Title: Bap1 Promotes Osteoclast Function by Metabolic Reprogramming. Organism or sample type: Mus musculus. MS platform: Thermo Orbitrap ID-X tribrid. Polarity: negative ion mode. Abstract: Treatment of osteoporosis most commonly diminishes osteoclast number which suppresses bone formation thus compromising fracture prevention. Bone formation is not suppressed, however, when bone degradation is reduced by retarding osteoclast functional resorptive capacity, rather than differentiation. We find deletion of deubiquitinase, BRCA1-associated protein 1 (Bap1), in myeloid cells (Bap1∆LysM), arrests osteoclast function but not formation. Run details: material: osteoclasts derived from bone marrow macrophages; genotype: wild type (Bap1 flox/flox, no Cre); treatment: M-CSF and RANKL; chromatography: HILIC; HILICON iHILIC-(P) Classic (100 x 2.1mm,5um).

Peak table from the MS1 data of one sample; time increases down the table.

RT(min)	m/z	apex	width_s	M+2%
10.25	130.087	2.4e4	37	-
10.25	96.960	1.8e4	29	-
10.28	158.925	3.0e4	10	-
10.28	260.874	2.6e4	12	-
10.28	240.896	9.0e3	10	-
10.28	414.857	4.1e3	19	-
10.28	370.246	3.1e3	17	-
10.28	218.899	2.5e3	19	-
10.28	634.782	1.8e3	12	-
10.32	436.838	6.8e3	15	-
10.32	96.977	6.4e3	57	-
10.32	323.146	6.1e3	12	-
10.32	282.856	4.8e3	12	-
10.32	612.804	2.9e3	8	-
10.32	276.848	1.6e3	10	-
10.35	83.025	3.3e4	31	-
10.35	114.936	5.8e3	13	-
10.35	173.496	4.5e3	46	-
10.35	458.820	3.2e3	13	-
10.38	127.040	2.5e3	100	-
10.41	89.024	3.5e4	46	-
10.41	115.051	1.1e4	42	-
10.41	93.019	3.8e3	17	-
10.41	156.067	2.7e3	200	-
10.44	112.986	4.2e4	17	-
10.44	145.098	3.9e4	13	-
10.44	93.009	3.8e4	25	-
10.44	112.052	2.4e4	11	-
10.44	101.024	1.5e4	10	-
10.44	135.045	9.4e3	270	-
10.44	105.936	8.4e3	63	-
10.44	343.044	7.1e3	10	-
10.44	154.947	6.9e3	12	-
10.44	102.020	6.6e3	121	-
10.44	548.868	4.9e3	59	-
10.44	214.833	2.6e3	19	-
10.44	149.047	2.2e3	120	-
10.44	157.052	2.0e3	113	-
10.44	388.877	1.7e3	13	-
10.44	196.867	1.6e3	75	-
